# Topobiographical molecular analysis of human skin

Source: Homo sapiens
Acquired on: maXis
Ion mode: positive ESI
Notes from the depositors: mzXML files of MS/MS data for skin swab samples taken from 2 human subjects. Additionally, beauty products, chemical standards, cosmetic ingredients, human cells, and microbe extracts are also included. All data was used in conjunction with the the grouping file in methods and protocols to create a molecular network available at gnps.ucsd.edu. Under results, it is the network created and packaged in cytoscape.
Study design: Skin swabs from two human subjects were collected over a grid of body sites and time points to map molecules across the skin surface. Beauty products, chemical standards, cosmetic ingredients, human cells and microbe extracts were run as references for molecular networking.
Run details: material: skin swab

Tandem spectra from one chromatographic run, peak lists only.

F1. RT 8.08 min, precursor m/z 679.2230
Mz=337.1028; height=58
Mz=338.1051; height=8
Mz=365.1336; height=100
Mz=366.1366; height=29
Mz=367.1399; height=4

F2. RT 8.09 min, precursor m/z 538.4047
Mz=161.0821; height=37
Mz=177.1066; height=48
Mz=222.1404; height=35
Mz=283.1726; height=96
Mz=337.0995; height=42
Mz=385.7733; height=35
Mz=493.4111; height=100
Mz=494.4117; height=76
Mz=507.4942; height=34
Mz=536.5752; height=44

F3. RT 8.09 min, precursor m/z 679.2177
Mz=337.1027; height=51
Mz=338.1043; height=12
Mz=365.1335; height=100
Mz=366.1367; height=23
Mz=367.1381; height=5

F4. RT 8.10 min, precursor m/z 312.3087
Mz=105.0326; height=27
Mz=149.0578; height=100
Mz=158.9669; height=18
Mz=193.0087; height=17
Mz=197.0763; height=15
Mz=203.1766; height=20
Mz=310.1370; height=15

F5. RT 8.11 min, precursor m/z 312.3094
Mz=105.0322; height=18
Mz=109.1021; height=12
Mz=120.9867; height=12
Mz=129.9851; height=12
Mz=149.0590; height=100
Mz=156.9504; height=12
Mz=169.1570; height=11
Mz=232.1736; height=12
Mz=279.2430; height=13
Mz=310.2034; height=12

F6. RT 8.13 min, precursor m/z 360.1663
Mz=105.0316; height=53
Mz=106.0335; height=6
Mz=163.0735; height=100
Mz=164.0759; height=14

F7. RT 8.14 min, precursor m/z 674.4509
Mz=163.0725; height=11
Mz=213.1080; height=10
Mz=337.1003; height=39
Mz=365.1343; height=100
Mz=401.2088; height=14
Mz=402.2167; height=11
Mz=469.3506; height=10
Mz=671.3719; height=20
Mz=671.5400; height=11
Mz=672.3721; height=16

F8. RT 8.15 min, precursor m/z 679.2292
Mz=337.1027; height=53
Mz=338.1073; height=11
Mz=339.1078; height=4
Mz=365.1332; height=100
Mz=366.1360; height=24
Mz=367.1370; height=6

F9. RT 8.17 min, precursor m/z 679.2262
Mz=337.1013; height=62
Mz=338.1049; height=11
Mz=365.1333; height=100
Mz=366.1352; height=25
Mz=367.1413; height=4

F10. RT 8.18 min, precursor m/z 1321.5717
Mz=111.0410; height=60
Mz=177.0881; height=100
Mz=178.0948; height=67
Mz=183.0985; height=54
Mz=377.1908; height=61
Mz=800.3745; height=47
Mz=946.4370; height=47
Mz=1316.6896; height=54
Mz=1317.6938; height=53
Mz=1318.6714; height=94

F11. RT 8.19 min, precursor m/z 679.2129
Mz=337.1024; height=46
Mz=338.1069; height=12
Mz=365.1335; height=100
Mz=366.1361; height=20

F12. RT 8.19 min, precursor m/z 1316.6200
Mz=105.0312; height=17
Mz=177.0888; height=100
Mz=178.0914; height=19
Mz=183.0996; height=17
Mz=201.1089; height=51
Mz=255.1552; height=32
Mz=377.1932; height=86
Mz=378.1937; height=32
Mz=577.2985; height=32
Mz=945.4355; height=21

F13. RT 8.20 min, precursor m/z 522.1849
Mz=105.0308; height=100
Mz=120.9320; height=51
Mz=124.0477; height=59
Mz=161.0947; height=54
Mz=177.0907; height=85
Mz=243.1828; height=56
Mz=265.1657; height=54
Mz=355.2822; height=59
Mz=487.3854; height=51
Mz=500.3351; height=56

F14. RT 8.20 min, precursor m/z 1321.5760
Mz=105.0323; height=36
Mz=177.0872; height=100
Mz=377.1957; height=51
Mz=379.2031; height=45
Mz=599.2796; height=52
Mz=746.3598; height=37
Mz=1316.6823; height=97
Mz=1317.6797; height=55
Mz=1318.6908; height=94
Mz=1319.6925; height=44

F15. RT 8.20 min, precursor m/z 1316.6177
Mz=105.0300; height=29
Mz=177.0890; height=100
Mz=183.0970; height=27
Mz=201.1080; height=22
Mz=255.1560; height=30
Mz=365.1379; height=41
Mz=377.1934; height=98
Mz=383.2005; height=42
Mz=577.2881; height=26
Mz=1000.5147; height=27

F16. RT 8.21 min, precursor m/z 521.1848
Mz=105.0312; height=50
Mz=106.0389; height=50
Mz=177.0871; height=100
Mz=193.0694; height=48
Mz=269.2802; height=45
Mz=321.2818; height=50
Mz=341.9854; height=45
Mz=382.0607; height=48
Mz=385.1720; height=48
Mz=453.7123; height=55

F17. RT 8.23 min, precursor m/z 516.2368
Mz=105.0317; height=32
Mz=106.0359; height=6
Mz=112.0877; height=7
Mz=141.0693; height=6
Mz=177.0900; height=100
Mz=178.0918; height=17
Mz=308.1408; height=6
Mz=377.1947; height=20
Mz=498.1847; height=6
Mz=499.2280; height=10

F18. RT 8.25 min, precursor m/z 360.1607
Mz=105.0315; height=32
Mz=163.0732; height=100
Mz=164.0769; height=11

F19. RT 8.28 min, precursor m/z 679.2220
Mz=337.1028; height=47
Mz=338.1052; height=12
Mz=365.1334; height=100
Mz=366.1364; height=19

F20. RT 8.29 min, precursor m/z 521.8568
Mz=115.1073; height=53
Mz=177.1304; height=31
Mz=193.1440; height=36
Mz=298.7385; height=31
Mz=299.7458; height=35
Mz=429.3096; height=33
Mz=510.8927; height=100
Mz=513.3660; height=58
Mz=519.3989; height=39
Mz=519.9080; height=54

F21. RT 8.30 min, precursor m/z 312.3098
Mz=105.0308; height=12
Mz=129.1185; height=12
Mz=139.9878; height=13
Mz=149.0570; height=100
Mz=181.1164; height=12
Mz=192.0983; height=12
Mz=279.1867; height=23
Mz=280.1975; height=13
Mz=293.2045; height=12
Mz=310.1244; height=14

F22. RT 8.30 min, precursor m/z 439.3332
Mz=113.1301; height=44
Mz=121.0983; height=44
Mz=136.0753; height=42
Mz=137.1302; height=56
Mz=147.1131; height=46
Mz=149.0930; height=100
Mz=156.0924; height=47
Mz=161.0897; height=46
Mz=227.2531; height=42
Mz=255.2214; height=54

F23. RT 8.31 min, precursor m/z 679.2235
Mz=177.0906; height=9
Mz=337.1034; height=60
Mz=338.1064; height=10
Mz=365.1334; height=100
Mz=366.1368; height=29

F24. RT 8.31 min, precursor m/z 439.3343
Mz=107.0827; height=25
Mz=149.0941; height=35
Mz=159.1124; height=26
Mz=173.0934; height=26
Mz=177.0870; height=26
Mz=190.1358; height=26
Mz=215.1425; height=26
Mz=239.1454; height=100
Mz=421.3479; height=38
Mz=437.3124; height=45

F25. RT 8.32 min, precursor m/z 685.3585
Mz=101.0595; height=46
Mz=105.0307; height=90
Mz=177.0893; height=94
Mz=209.1110; height=50
Mz=215.1455; height=52
Mz=231.1901; height=48
Mz=337.0992; height=70
Mz=365.1335; height=100
Mz=497.3732; height=50
Mz=661.4473; height=50

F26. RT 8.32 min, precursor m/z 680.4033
Mz=177.0882; height=8
Mz=337.1019; height=44
Mz=338.1068; height=13
Mz=341.2682; height=6
Mz=365.1334; height=100
Mz=366.1369; height=20
Mz=377.1949; height=5

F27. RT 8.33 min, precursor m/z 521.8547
Mz=173.1521; height=58
Mz=177.0870; height=86
Mz=231.1953; height=58
Mz=321.0645; height=63
Mz=330.2383; height=65
Mz=345.1216; height=72
Mz=510.8885; height=74
Mz=511.3828; height=100
Mz=511.9059; height=63
Mz=519.3748; height=58

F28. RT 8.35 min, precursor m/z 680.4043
Mz=177.0891; height=19
Mz=337.1035; height=44
Mz=338.1066; height=8
Mz=341.2665; height=10
Mz=365.1332; height=100
Mz=366.1379; height=33
Mz=367.1385; height=5
Mz=377.1915; height=10

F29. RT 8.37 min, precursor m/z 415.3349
Mz=107.0827; height=40
Mz=133.0992; height=94
Mz=136.0891; height=38
Mz=162.8507; height=48
Mz=177.0933; height=59
Mz=178.0925; height=38
Mz=211.1313; height=40
Mz=252.1907; height=54
Mz=273.0300; height=49
Mz=401.2098; height=100

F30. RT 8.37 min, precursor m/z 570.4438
Mz=97.0606; height=17
Mz=109.0633; height=23
Mz=153.0497; height=11
Mz=181.0476; height=22
Mz=199.0593; height=100
Mz=200.0614; height=15
Mz=201.0680; height=13
Mz=311.1866; height=31
Mz=312.1874; height=18
Mz=568.4474; height=10

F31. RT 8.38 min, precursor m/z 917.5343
Mz=247.9303; height=35
Mz=321.9274; height=30
Mz=365.1381; height=30
Mz=453.9488; height=23
Mz=454.9352; height=21
Mz=565.9591; height=37
Mz=575.4302; height=44
Mz=657.9630; height=30
Mz=677.9730; height=100
Mz=789.9847; height=80

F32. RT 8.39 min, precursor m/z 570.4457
Mz=109.0626; height=15
Mz=153.0548; height=10
Mz=181.0469; height=40
Mz=199.0579; height=100
Mz=200.0611; height=11
Mz=311.1833; height=50
Mz=312.1872; height=15
Mz=423.3069; height=18
Mz=441.3240; height=9
Mz=553.4390; height=12

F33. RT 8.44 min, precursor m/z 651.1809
Mz=337.1015; height=100
Mz=338.1056; height=28
Mz=339.1046; height=11

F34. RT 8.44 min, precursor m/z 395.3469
Mz=91.0518; height=82
Mz=97.0978; height=47
Mz=145.1003; height=99
Mz=157.0993; height=53
Mz=159.1145; height=80
Mz=173.1255; height=46
Mz=177.0852; height=62
Mz=195.1217; height=100
Mz=241.1957; height=62
Mz=275.2696; height=71

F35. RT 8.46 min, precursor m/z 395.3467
Mz=105.0687; height=31
Mz=107.0846; height=29
Mz=131.0820; height=30
Mz=133.0983; height=39
Mz=145.0996; height=100
Mz=147.1148; height=47
Mz=159.1141; height=84
Mz=241.1893; height=34
Mz=275.2748; height=37
Mz=393.2974; height=33

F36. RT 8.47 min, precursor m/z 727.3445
Mz=163.0715; height=9
Mz=184.8816; height=9
Mz=185.1114; height=9
Mz=233.0347; height=8
Mz=327.7680; height=10
Mz=337.1020; height=100
Mz=338.1042; height=31
Mz=365.1322; height=18
Mz=469.3315; height=8
Mz=551.4900; height=11

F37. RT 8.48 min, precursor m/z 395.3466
Mz=95.0846; height=41
Mz=105.0676; height=61
Mz=121.0938; height=41
Mz=133.0989; height=61
Mz=145.0993; height=66
Mz=147.1128; height=50
Mz=159.1155; height=100
Mz=195.1178; height=79
Mz=377.3212; height=62
Mz=393.2935; height=68

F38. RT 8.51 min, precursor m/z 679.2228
Mz=337.1020; height=47
Mz=338.1034; height=11
Mz=365.1337; height=100
Mz=366.1363; height=18

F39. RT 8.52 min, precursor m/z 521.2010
Mz=125.0951; height=100
Mz=163.0435; height=88
Mz=178.0895; height=81
Mz=277.2201; height=92
Mz=334.2390; height=100
Mz=339.1200; height=85
Mz=382.1035; height=73
Mz=454.4071; height=77
Mz=482.0974; height=77
Mz=503.3724; height=77

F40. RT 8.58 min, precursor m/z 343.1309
Mz=105.0318; height=40
Mz=106.0349; height=6
Mz=113.0581; height=8
Mz=163.0732; height=100
Mz=164.0765; height=11
Mz=277.9157; height=7
Mz=327.0711; height=6
Mz=328.0812; height=6
Mz=341.2639; height=13
Mz=341.3571; height=7

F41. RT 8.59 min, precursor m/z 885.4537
Mz=174.1608; height=44
Mz=177.0887; height=100
Mz=337.1082; height=48
Mz=347.2189; height=43
Mz=377.2011; height=54
Mz=545.2342; height=57
Mz=599.2878; height=62
Mz=763.4623; height=52
Mz=881.5519; height=52
Mz=882.5707; height=51

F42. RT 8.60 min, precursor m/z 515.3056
Mz=83.8757; height=9
Mz=105.0320; height=25
Mz=106.0360; height=8
Mz=119.0833; height=10
Mz=123.0430; height=8
Mz=137.1302; height=8
Mz=177.0881; height=100
Mz=178.0888; height=12
Mz=377.1915; height=23
Mz=499.2255; height=10

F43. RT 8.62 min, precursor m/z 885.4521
Mz=177.0880; height=57
Mz=291.1551; height=49
Mz=295.2198; height=55
Mz=342.2982; height=100
Mz=365.1331; height=96
Mz=460.2534; height=55
Mz=543.3775; height=49
Mz=599.2849; height=66
Mz=881.5485; height=55
Mz=883.5795; height=51

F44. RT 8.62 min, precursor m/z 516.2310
Mz=105.0309; height=32
Mz=106.0381; height=9
Mz=177.0888; height=100
Mz=178.0934; height=22
Mz=189.0982; height=9
Mz=377.1922; height=30
Mz=378.1909; height=9
Mz=466.3344; height=8
Mz=466.8369; height=9
Mz=513.4072; height=20

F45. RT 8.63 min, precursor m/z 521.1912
Mz=105.0305; height=81
Mz=153.0570; height=88
Mz=163.0744; height=100
Mz=189.0136; height=88
Mz=318.8881; height=81
Mz=355.1286; height=77
Mz=381.2685; height=81
Mz=388.8526; height=88
Mz=485.3684; height=96
Mz=504.3276; height=88

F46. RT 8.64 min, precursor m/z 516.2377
Mz=95.0807; height=8
Mz=105.0318; height=18
Mz=177.0877; height=100
Mz=178.0939; height=16
Mz=189.0463; height=8
Mz=361.8705; height=7
Mz=377.1932; height=24
Mz=497.3067; height=7
Mz=513.4009; height=16
Mz=514.4078; height=13

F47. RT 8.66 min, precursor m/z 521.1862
Mz=105.0352; height=100
Mz=163.0689; height=43
Mz=169.1984; height=45
Mz=177.0962; height=36
Mz=179.0938; height=40
Mz=255.9236; height=36
Mz=293.8173; height=36
Mz=299.0594; height=38
Mz=354.8400; height=38
Mz=378.1922; height=38

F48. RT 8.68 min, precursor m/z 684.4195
Mz=97.0625; height=29
Mz=247.1674; height=30
Mz=305.2162; height=24
Mz=337.0991; height=34
Mz=338.1131; height=42
Mz=365.1350; height=79
Mz=366.1370; height=100
Mz=367.1357; height=69
Mz=542.4369; height=30
Mz=682.5692; height=42

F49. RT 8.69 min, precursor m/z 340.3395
Mz=105.0309; height=29
Mz=163.0731; height=100
Mz=337.1065; height=5
Mz=338.1036; height=65

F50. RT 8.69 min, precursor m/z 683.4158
Mz=184.8897; height=11
Mz=214.1551; height=11
Mz=310.8341; height=11
Mz=337.1031; height=34
Mz=338.1075; height=38
Mz=340.3252; height=11
Mz=365.1313; height=98
Mz=366.1388; height=100
Mz=367.1403; height=18
Mz=681.5540; height=29

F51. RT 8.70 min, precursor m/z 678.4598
Mz=177.0895; height=8
Mz=337.1014; height=64
Mz=338.1085; height=9
Mz=365.1332; height=100
Mz=366.1373; height=22
Mz=367.1384; height=7

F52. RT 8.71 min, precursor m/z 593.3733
Mz=101.0595; height=70
Mz=177.0944; height=68
Mz=284.1450; height=81
Mz=314.2338; height=86
Mz=337.1081; height=92
Mz=365.1346; height=100
Mz=589.7350; height=73
Mz=590.9330; height=70
Mz=591.4019; height=76
Mz=591.4506; height=84

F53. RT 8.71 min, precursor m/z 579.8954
Mz=115.1097; height=48
Mz=356.7753; height=30
Mz=568.9335; height=71
Mz=569.4301; height=52
Mz=569.9338; height=34
Mz=571.4149; height=39
Mz=571.9164; height=32
Mz=572.9338; height=30
Mz=577.4385; height=90
Mz=577.9447; height=100

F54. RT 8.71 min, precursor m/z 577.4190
Mz=115.1098; height=26
Mz=173.1510; height=34
Mz=289.2373; height=25
Mz=337.0983; height=62
Mz=365.1336; height=46
Mz=568.9365; height=78
Mz=569.4330; height=100
Mz=569.9422; height=26
Mz=571.4081; height=31
Mz=571.9096; height=29

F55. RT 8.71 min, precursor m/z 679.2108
Mz=337.1033; height=46
Mz=338.1049; height=11
Mz=365.1328; height=100
Mz=366.1367; height=20
Mz=367.1393; height=4

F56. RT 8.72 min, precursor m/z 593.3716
Mz=143.1004; height=58
Mz=150.9808; height=56
Mz=273.1713; height=58
Mz=335.2272; height=69
Mz=335.9060; height=58
Mz=337.0995; height=64
Mz=348.7211; height=58
Mz=365.1427; height=71
Mz=407.3662; height=100
Mz=591.4625; height=58

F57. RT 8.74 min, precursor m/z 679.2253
Mz=337.1025; height=44
Mz=338.1047; height=9
Mz=365.1340; height=100
Mz=366.1367; height=17

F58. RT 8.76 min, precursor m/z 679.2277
Mz=337.1025; height=44
Mz=338.1056; height=12
Mz=365.1338; height=100
Mz=366.1368; height=21
Mz=367.1383; height=5

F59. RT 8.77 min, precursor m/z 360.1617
Mz=105.0324; height=30
Mz=106.0361; height=8
Mz=163.0737; height=100
Mz=164.0758; height=10

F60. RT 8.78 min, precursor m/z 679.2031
Mz=337.1020; height=44
Mz=338.1045; height=9
Mz=365.1332; height=100
Mz=366.1369; height=25
Mz=367.1414; height=5

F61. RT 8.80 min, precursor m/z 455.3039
Mz=129.0981; height=9
Mz=141.1108; height=12
Mz=163.0715; height=8
Mz=175.0130; height=100
Mz=176.0102; height=8
Mz=177.1118; height=10
Mz=193.0243; height=14
Mz=315.1709; height=26
Mz=413.1821; height=17
Mz=453.1823; height=8

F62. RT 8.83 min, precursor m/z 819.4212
Mz=132.0858; height=4
Mz=243.0899; height=5
Mz=347.2450; height=4
Mz=365.1331; height=100
Mz=366.1378; height=29
Mz=817.3951; height=11

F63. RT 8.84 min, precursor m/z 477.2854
Mz=123.9437; height=34
Mz=149.0217; height=100
Mz=239.1399; height=31
Mz=277.1433; height=53
Mz=337.1516; height=48
Mz=338.1116; height=37
Mz=365.1344; height=46
Mz=418.2431; height=36
Mz=475.2469; height=42
Mz=475.3747; height=36

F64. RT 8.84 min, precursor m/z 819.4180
Mz=157.0925; height=4
Mz=226.9475; height=5
Mz=302.2159; height=4
Mz=337.1133; height=5
Mz=365.1334; height=100
Mz=366.1354; height=35
Mz=367.1377; height=6
Mz=817.3979; height=10
Mz=817.5745; height=5
Mz=819.4095; height=6

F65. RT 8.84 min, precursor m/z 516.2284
Mz=105.0307; height=40
Mz=177.0890; height=100
Mz=178.0921; height=18
Mz=218.0775; height=6
Mz=307.1577; height=7
Mz=365.1320; height=8
Mz=377.1923; height=14
Mz=380.1825; height=6
Mz=477.3064; height=42
Mz=478.3132; height=16

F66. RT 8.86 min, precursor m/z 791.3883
Mz=337.1006; height=100
Mz=338.1055; height=24
Mz=339.1143; height=5
Mz=477.3079; height=6
Mz=585.8165; height=4

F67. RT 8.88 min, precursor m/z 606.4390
Mz=115.1111; height=45
Mz=173.1523; height=48
Mz=215.1252; height=48
Mz=365.1338; height=81
Mz=366.1305; height=50
Mz=423.3534; height=45
Mz=521.2227; height=62
Mz=597.9462; height=46
Mz=598.4534; height=100
Mz=600.4361; height=46

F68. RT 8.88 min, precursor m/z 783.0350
Mz=115.1101; height=24
Mz=117.0891; height=19
Mz=173.1484; height=23
Mz=175.0059; height=16
Mz=298.7353; height=18
Mz=365.1345; height=70
Mz=366.1385; height=22
Mz=737.5115; height=16
Mz=780.5915; height=100
Mz=781.0975; height=75

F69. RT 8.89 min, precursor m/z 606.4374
Mz=173.1502; height=38
Mz=347.2655; height=23
Mz=365.1328; height=25
Mz=366.1384; height=33
Mz=405.3210; height=21
Mz=597.9561; height=100
Mz=598.4580; height=60
Mz=598.9532; height=27
Mz=600.4283; height=22
Mz=600.9314; height=42

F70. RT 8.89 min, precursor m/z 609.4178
Mz=175.1289; height=23
Mz=201.1087; height=21
Mz=327.7573; height=25
Mz=423.3592; height=29
Mz=597.9536; height=35
Mz=598.4514; height=41
Mz=606.4666; height=38
Mz=606.9657; height=100
Mz=607.4160; height=89
Mz=607.4704; height=63

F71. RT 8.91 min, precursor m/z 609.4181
Mz=173.1514; height=17
Mz=301.2143; height=12
Mz=597.9546; height=18
Mz=598.4545; height=26
Mz=600.4318; height=19
Mz=600.9306; height=11
Mz=606.4668; height=100
Mz=606.9657; height=72
Mz=607.4141; height=17
Mz=607.4620; height=33

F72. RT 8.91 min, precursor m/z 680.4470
Mz=327.0749; height=7
Mz=337.1020; height=49
Mz=338.1042; height=9
Mz=365.1331; height=100
Mz=366.1366; height=27
Mz=367.1411; height=5
Mz=383.1372; height=11
Mz=439.2021; height=8
Mz=495.2583; height=4
Mz=663.4521; height=16

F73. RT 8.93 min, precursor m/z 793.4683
Mz=107.0794; height=8
Mz=179.0647; height=8
Mz=337.1022; height=100
Mz=338.1042; height=40
Mz=481.2730; height=10
Mz=514.3499; height=10
Mz=681.3754; height=9
Mz=692.3890; height=8
Mz=790.5180; height=10
Mz=790.5590; height=14

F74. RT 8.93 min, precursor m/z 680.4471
Mz=337.1025; height=44
Mz=338.1054; height=7
Mz=365.1333; height=100
Mz=366.1368; height=24
Mz=383.1379; height=10
Mz=439.1981; height=14
Mz=440.2021; height=6
Mz=495.2704; height=6
Mz=663.4509; height=21
Mz=664.4573; height=8

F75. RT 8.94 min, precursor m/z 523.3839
Mz=98.9837; height=6
Mz=145.1212; height=15
Mz=177.0899; height=11
Mz=178.0923; height=7
Mz=185.1521; height=7
Mz=243.0969; height=16
Mz=248.2628; height=8
Mz=365.1442; height=7
Mz=383.2529; height=12
Mz=521.2101; height=100

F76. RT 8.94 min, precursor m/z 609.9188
Mz=173.1497; height=77
Mz=301.2197; height=60
Mz=597.9511; height=75
Mz=598.4548; height=49
Mz=598.9640; height=53
Mz=599.4581; height=58
Mz=606.4594; height=89
Mz=606.9675; height=90
Mz=607.4212; height=71
Mz=607.4727; height=100

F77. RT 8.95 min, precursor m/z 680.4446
Mz=327.0768; height=6
Mz=337.1026; height=48
Mz=338.1042; height=15
Mz=365.1334; height=100
Mz=366.1377; height=22
Mz=383.1396; height=8
Mz=439.1995; height=5
Mz=663.4496; height=27
Mz=664.4551; height=11

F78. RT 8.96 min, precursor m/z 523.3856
Mz=99.1143; height=7
Mz=161.0795; height=6
Mz=169.0278; height=7
Mz=225.0763; height=7
Mz=232.9771; height=6
Mz=243.0970; height=12
Mz=270.9631; height=6
Mz=383.2517; height=32
Mz=509.4135; height=6
Mz=521.2092; height=100

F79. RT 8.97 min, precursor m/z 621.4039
Mz=141.1133; height=46
Mz=243.1734; height=48
Mz=269.7063; height=41
Mz=290.2431; height=48
Mz=365.1318; height=64
Mz=397.3629; height=49
Mz=606.9844; height=49
Mz=618.3013; height=100
Mz=619.4196; height=46
Mz=619.4797; height=51

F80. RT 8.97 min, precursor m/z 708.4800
Mz=327.0769; height=5
Mz=365.1347; height=100
Mz=366.1367; height=29
Mz=367.1401; height=7
Mz=383.1365; height=5
Mz=439.2005; height=11
Mz=495.2636; height=4
Mz=663.4487; height=10
Mz=664.4498; height=5

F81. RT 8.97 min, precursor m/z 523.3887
Mz=98.9797; height=7
Mz=124.9972; height=7
Mz=133.0058; height=7
Mz=177.0891; height=13
Mz=180.0422; height=7
Mz=283.1726; height=7
Mz=383.2569; height=9
Mz=475.3939; height=7
Mz=509.3955; height=11
Mz=521.2108; height=100

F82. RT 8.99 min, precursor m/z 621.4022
Mz=173.1507; height=43
Mz=201.1076; height=43
Mz=209.0766; height=46
Mz=231.1903; height=63
Mz=237.1563; height=46
Mz=365.1334; height=73
Mz=617.4038; height=46
Mz=618.2943; height=100
Mz=619.2938; height=70
Mz=619.4205; height=87

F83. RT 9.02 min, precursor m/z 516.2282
Mz=105.0315; height=20
Mz=175.0115; height=12
Mz=177.0889; height=100
Mz=178.0933; height=11
Mz=321.1717; height=5
Mz=365.1337; height=11
Mz=377.1929; height=31
Mz=378.1923; height=8
Mz=477.3061; height=12
Mz=499.2386; height=8

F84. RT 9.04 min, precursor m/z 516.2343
Mz=95.0827; height=6
Mz=105.0319; height=18
Mz=175.0130; height=29
Mz=177.0892; height=100
Mz=178.0918; height=14
Mz=309.6997; height=6
Mz=315.1699; height=8
Mz=377.1964; height=15
Mz=378.1935; height=21
Mz=469.3320; height=6

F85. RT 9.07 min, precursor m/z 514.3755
Mz=105.0316; height=28
Mz=115.0200; height=6
Mz=123.0424; height=7
Mz=175.0107; height=11
Mz=177.0887; height=100
Mz=315.1692; height=11
Mz=329.1823; height=9
Mz=362.8928; height=7
Mz=365.8492; height=7
Mz=377.1944; height=25

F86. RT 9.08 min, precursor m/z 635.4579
Mz=117.0903; height=35
Mz=141.1191; height=31
Mz=173.1534; height=28
Mz=269.7127; height=43
Mz=337.1009; height=76
Mz=626.9696; height=76
Mz=627.4781; height=100
Mz=627.9835; height=46
Mz=629.4430; height=37
Mz=633.2479; height=31

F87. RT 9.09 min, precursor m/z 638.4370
Mz=173.1507; height=28
Mz=231.1994; height=22
Mz=337.1021; height=15
Mz=371.2498; height=16
Mz=626.9694; height=19
Mz=627.9894; height=23
Mz=629.9390; height=17
Mz=635.4847; height=100
Mz=635.9908; height=78
Mz=636.4899; height=53

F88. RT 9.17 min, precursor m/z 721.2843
Mz=173.1470; height=29
Mz=199.1416; height=26
Mz=206.0975; height=26
Mz=381.1086; height=100
Mz=383.1109; height=37
Mz=599.2821; height=52
Mz=637.6284; height=29
Mz=718.6031; height=30
Mz=719.4949; height=63
Mz=719.5543; height=42

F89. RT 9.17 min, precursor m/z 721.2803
Mz=100.0767; height=58
Mz=173.1497; height=93
Mz=264.1892; height=72
Mz=265.2178; height=63
Mz=278.1377; height=93
Mz=378.1978; height=100
Mz=381.1043; height=91
Mz=415.9168; height=56
Mz=501.8843; height=63
Mz=719.6577; height=67

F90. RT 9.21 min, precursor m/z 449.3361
Mz=105.0312; height=16
Mz=155.0435; height=18
Mz=177.1119; height=17
Mz=201.9571; height=17
Mz=251.0775; height=17
Mz=365.1324; height=100
Mz=366.1392; height=40
Mz=407.3392; height=27
Mz=433.1941; height=27
Mz=435.3618; height=20

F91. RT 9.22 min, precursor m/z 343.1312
Mz=105.0312; height=38
Mz=107.0395; height=6
Mz=107.9631; height=5
Mz=123.9415; height=5
Mz=163.0744; height=100
Mz=164.0785; height=18
Mz=255.1769; height=5
Mz=281.8106; height=6
Mz=327.0750; height=9
Mz=341.2668; height=5

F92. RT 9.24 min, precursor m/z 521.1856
Mz=105.0320; height=67
Mz=112.0815; height=36
Mz=123.0423; height=33
Mz=177.0910; height=40
Mz=201.0202; height=45
Mz=227.1213; height=36
Mz=239.1392; height=40
Mz=337.1023; height=34
Mz=380.1670; height=34
Mz=519.3976; height=100

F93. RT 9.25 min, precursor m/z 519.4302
Mz=105.0311; height=30
Mz=141.1673; height=25
Mz=177.0892; height=100
Mz=178.0892; height=51
Mz=377.1877; height=34
Mz=379.2084; height=25
Mz=379.2975; height=26
Mz=477.3120; height=22
Mz=516.2477; height=36
Mz=517.2620; height=21

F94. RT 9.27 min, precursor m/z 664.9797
Mz=285.8401; height=18
Mz=299.2820; height=18
Mz=304.2241; height=19
Mz=337.1036; height=40
Mz=342.2580; height=18
Mz=365.1305; height=100
Mz=366.1371; height=25
Mz=655.9924; height=43
Mz=656.4990; height=48
Mz=659.4725; height=26

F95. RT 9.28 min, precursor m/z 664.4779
Mz=115.1097; height=51
Mz=117.0880; height=34
Mz=173.1510; height=37
Mz=292.2895; height=27
Mz=365.1328; height=80
Mz=366.1327; height=58
Mz=656.0037; height=41
Mz=656.4981; height=100
Mz=656.9885; height=48
Mz=658.4844; height=42

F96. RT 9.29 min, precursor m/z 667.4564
Mz=115.1124; height=15
Mz=117.0879; height=27
Mz=269.7210; height=16
Mz=365.1309; height=24
Mz=655.9863; height=15
Mz=656.4888; height=17
Mz=657.0018; height=15
Mz=664.5056; height=100
Mz=665.0049; height=91
Mz=665.5078; height=29

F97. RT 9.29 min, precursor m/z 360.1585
Mz=105.0321; height=35
Mz=163.0735; height=100
Mz=164.0761; height=13

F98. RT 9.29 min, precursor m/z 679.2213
Mz=337.1022; height=44
Mz=338.1060; height=10
Mz=365.1339; height=100
Mz=366.1364; height=19

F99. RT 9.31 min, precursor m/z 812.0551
Mz=115.1104; height=34
Mz=117.0899; height=18
Mz=173.1514; height=38
Mz=175.1308; height=34
Mz=233.1694; height=15
Mz=337.0897; height=18
Mz=365.1313; height=24
Mz=480.3254; height=15
Mz=809.6166; height=79
Mz=810.1165; height=100

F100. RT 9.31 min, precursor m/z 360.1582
Mz=105.0318; height=22
Mz=163.0738; height=100
Mz=164.0768; height=12

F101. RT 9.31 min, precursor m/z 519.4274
Mz=98.9820; height=23
Mz=105.0319; height=62
Mz=111.0358; height=17
Mz=141.1598; height=35
Mz=177.0886; height=100
Mz=178.0895; height=41
Mz=179.0972; height=22
Mz=239.1391; height=52
Mz=367.2003; height=18
Mz=478.3106; height=20

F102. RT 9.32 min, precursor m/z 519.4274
Mz=98.9840; height=14
Mz=105.0315; height=38
Mz=106.0347; height=14
Mz=141.1610; height=24
Mz=177.0881; height=100
Mz=178.0916; height=36
Mz=239.1375; height=14
Mz=377.1934; height=14
Mz=379.2876; height=16
Mz=477.3046; height=15

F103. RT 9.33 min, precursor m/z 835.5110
Mz=221.1417; height=88
Mz=365.1303; height=100
Mz=464.3361; height=79
Mz=495.2868; height=100
Mz=555.4241; height=76
Mz=710.4286; height=73
Mz=723.6043; height=82
Mz=831.1060; height=82
Mz=831.5945; height=94
Mz=832.5914; height=88

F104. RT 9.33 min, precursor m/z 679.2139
Mz=173.1515; height=4
Mz=283.2621; height=7
Mz=337.1026; height=56
Mz=338.1074; height=13
Mz=365.1330; height=100
Mz=366.1357; height=26

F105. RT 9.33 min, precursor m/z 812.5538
Mz=115.1075; height=16
Mz=117.0876; height=15
Mz=173.1516; height=25
Mz=174.1583; height=16
Mz=283.2729; height=19
Mz=365.1357; height=15
Mz=443.2836; height=18
Mz=809.6128; height=85
Mz=810.1124; height=100
Mz=810.6158; height=40

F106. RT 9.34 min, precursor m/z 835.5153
Mz=299.2369; height=43
Mz=309.2707; height=100
Mz=342.2650; height=72
Mz=365.1373; height=50
Mz=366.1378; height=62
Mz=499.8103; height=43
Mz=563.3456; height=66
Mz=709.4174; height=55
Mz=710.4221; height=86
Mz=832.5926; height=66

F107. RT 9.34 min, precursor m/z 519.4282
Mz=105.0315; height=43
Mz=141.1613; height=20
Mz=177.0885; height=100
Mz=178.0934; height=34
Mz=239.1396; height=27
Mz=323.2949; height=13
Mz=377.1873; height=20
Mz=378.2018; height=14
Mz=379.2907; height=25
Mz=477.3094; height=9

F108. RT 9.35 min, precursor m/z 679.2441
Mz=337.1025; height=49
Mz=338.1042; height=9
Mz=365.1334; height=100
Mz=366.1358; height=27

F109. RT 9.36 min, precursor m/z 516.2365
Mz=98.9831; height=6
Mz=105.0310; height=15
Mz=141.1628; height=10
Mz=177.0894; height=100
Mz=178.0918; height=11
Mz=239.1358; height=9
Mz=377.1929; height=17
Mz=378.1869; height=5
Mz=379.2903; height=7
Mz=477.2964; height=8

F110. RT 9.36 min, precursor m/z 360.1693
Mz=105.0326; height=27
Mz=163.0735; height=100
Mz=164.0754; height=11

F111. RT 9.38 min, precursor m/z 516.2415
Mz=98.9842; height=8
Mz=105.0315; height=21
Mz=123.0427; height=8
Mz=141.1588; height=8
Mz=177.0892; height=100
Mz=178.0922; height=25
Mz=239.1385; height=7
Mz=377.1922; height=41
Mz=378.1940; height=7
Mz=379.2969; height=8

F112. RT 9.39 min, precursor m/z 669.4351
Mz=173.1480; height=10
Mz=239.0561; height=12
Mz=309.2755; height=10
Mz=337.1004; height=18
Mz=365.1368; height=13
Mz=664.8472; height=9
Mz=666.0183; height=18
Mz=666.4974; height=14
Mz=666.9854; height=60
Mz=667.4869; height=100

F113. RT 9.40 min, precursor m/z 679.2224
Mz=337.1020; height=48
Mz=338.1042; height=10
Mz=365.1331; height=100
Mz=366.1355; height=22
Mz=367.1388; height=4

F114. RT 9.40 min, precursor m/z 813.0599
Mz=115.1049; height=12
Mz=117.0902; height=13
Mz=173.1521; height=24
Mz=174.1583; height=14
Mz=231.1905; height=17
Mz=337.1056; height=12
Mz=809.6110; height=55
Mz=810.1101; height=100
Mz=810.6183; height=31
Mz=811.1096; height=33

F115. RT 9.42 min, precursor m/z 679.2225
Mz=337.1016; height=41
Mz=338.1037; height=11
Mz=365.1332; height=100
Mz=366.1359; height=17

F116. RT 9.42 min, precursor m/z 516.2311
Mz=98.9828; height=10
Mz=105.0309; height=28
Mz=141.1626; height=14
Mz=177.0888; height=100
Mz=178.0924; height=17
Mz=179.0972; height=8
Mz=239.1359; height=21
Mz=377.1942; height=22
Mz=379.2963; height=8
Mz=478.3157; height=9

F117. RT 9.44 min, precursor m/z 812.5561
Mz=117.0876; height=14
Mz=173.1489; height=19
Mz=353.1578; height=15
Mz=365.1303; height=13
Mz=445.3118; height=12
Mz=801.1110; height=15
Mz=809.6171; height=96
Mz=810.1161; height=100
Mz=810.5046; height=11
Mz=810.6182; height=67

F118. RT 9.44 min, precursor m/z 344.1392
Mz=105.0319; height=48
Mz=147.0829; height=7
Mz=149.0934; height=6
Mz=163.0734; height=100
Mz=164.0796; height=15
Mz=240.2341; height=7
Mz=257.1880; height=7
Mz=261.1023; height=7
Mz=277.0912; height=7
Mz=327.0797; height=14
